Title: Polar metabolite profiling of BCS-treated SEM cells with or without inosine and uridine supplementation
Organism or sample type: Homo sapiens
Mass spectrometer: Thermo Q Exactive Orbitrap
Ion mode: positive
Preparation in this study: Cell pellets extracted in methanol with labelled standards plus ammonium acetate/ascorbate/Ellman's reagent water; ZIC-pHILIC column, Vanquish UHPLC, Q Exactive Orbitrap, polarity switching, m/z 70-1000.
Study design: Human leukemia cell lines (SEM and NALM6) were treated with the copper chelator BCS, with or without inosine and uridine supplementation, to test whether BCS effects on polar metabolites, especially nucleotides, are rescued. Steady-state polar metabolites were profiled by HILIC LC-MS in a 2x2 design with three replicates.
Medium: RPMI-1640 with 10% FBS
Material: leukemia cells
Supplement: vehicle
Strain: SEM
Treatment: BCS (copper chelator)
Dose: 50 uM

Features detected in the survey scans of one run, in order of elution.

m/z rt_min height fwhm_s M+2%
126.055 4.09 6.4e4 10 -
201.087 4.11 4.2e5 31 -
217.071 4.11 1.7e5 28 -
413.919 4.11 1.5e5 9 -
708.487 4.11 1.4e5 17 -
492.985 4.11 1.3e5 41 -
227.175 4.11 7.0e4 23 -
74.060 4.13 1.3e5 33 -
90.547 4.13 1.2e5 12 -
314.181 4.13 1.0e5 15 -
192.138 4.13 1.0e5 12 -
84.620 4.13 9.7e4 13 -
142.123 4.13 9.3e4 12 -
90.219 4.13 7.8e4 8 -
776.556 4.13 7.1e4 6 -
141.139 4.15 2.6e5 13 -
270.315 4.15 2.5e5 38 -
123.100 4.15 1.1e5 13 -
796.583 4.15 1.1e5 41 -
413.767 4.15 9.0e4 7 -
120.065 4.17 6.8e5 8 -
71.939 4.17 2.1e5 6 -
242.211 4.17 8.3e4 13 -
403.119 4.17 8.0e4 12 -
174.185 4.17 7.5e4 10 -
127.086 4.17 7.0e4 7 -
400.304 4.17 7.0e4 6 -
577.413 4.17 6.1e4 12 -
396.979 4.19 4.6e5 45 -
150.128 4.19 2.0e5 62 -
416.099 4.19 1.2e5 22 -
139.050 4.19 9.5e4 24 -
362.156 4.19 8.1e4 5 -
144.102 4.21 2.3e5 17 -
548.504 4.21 1.3e5 43 -
132.106 4.21 1.2e5 12 -
752.515 4.21 1.1e5 24 -
798.597 4.21 9.9e4 10 -
627.533 4.21 7.2e4 13 -
205.126 4.23 3.7e5 21 -
84.508 4.23 1.8e5 9 -
190.050 4.23 1.6e5 129 -
280.162 4.23 1.2e5 7 -
468.388 4.23 1.1e5 26 -
808.017 4.23 1.0e5 14 -
719.967 4.23 1.0e5 9 -
258.170 4.23 9.0e4 10 -
171.076 4.23 8.3e4 21 -
259.202 4.23 7.1e4 7 -
414.066 4.25 2.0e5 14 -
756.550 4.25 1.4e5 7 -
741.979 4.25 1.3e5 17 -
794.568 4.25 1.1e5 30 -
262.092 4.25 8.7e4 22 -
183.076 4.25 8.5e4 13 -
702.538 4.25 7.1e4 11 -
413.787 4.26 5.3e5 17 -
719.464 4.26 2.4e5 7 -
205.071 4.26 1.8e5 18 -
328.110 4.26 9.6e4 10 -
147.080 4.26 8.3e4 24 -
470.069 4.28 1.9e5 34 -
414.092 4.28 1.4e5 21 -
214.091 4.28 9.9e4 14 -
132.061 4.28 8.4e4 17 -
697.451 4.30 1.2e5 32 -
407.000 4.30 1.1e5 30 -
493.980 4.30 9.5e4 7 -
158.118 4.30 8.8e4 8 -
200.184 4.30 7.6e4 28 -
148.063 4.30 6.7e4 9 -
528.074 4.32 7.7e5 46 -
414.042 4.32 6.9e5 80 -
413.773 4.32 5.8e5 14 -
413.960 4.32 4.7e5 67 -
89.995 4.32 3.9e5 47 -
90.108 4.32 3.9e5 62 -
393.286 4.32 2.6e5 20 -
414.059 4.32 2.5e5 20 -
444.033 4.32 2.5e5 17 -
413.944 4.32 2.3e5 14 -
315.174 4.32 1.7e5 16 -
186.095 4.32 1.4e5 13 -
132.107 4.32 1.4e5 8 -
90.547 4.32 1.3e5 15 -
807.516 4.32 1.2e5 9 -
142.063 4.32 1.0e5 13 -
163.112 4.32 9.1e4 9 -
395.970 4.32 8.4e4 11 -
90.219 4.32 8.4e4 29 -
392.119 4.32 7.6e4 5 -
658.509 4.32 7.0e4 9 -
512.414 4.32 6.3e4 9 -
90.218 4.34 1.4e5 61 -
560.046 4.34 1.2e5 29 -
137.071 4.34 1.2e5 9 -
431.093 4.34 1.2e5 14 -
184.133 4.34 1.0e5 17 -
370.331 4.34 1.0e5 13 -
675.437 4.34 9.9e4 25 -
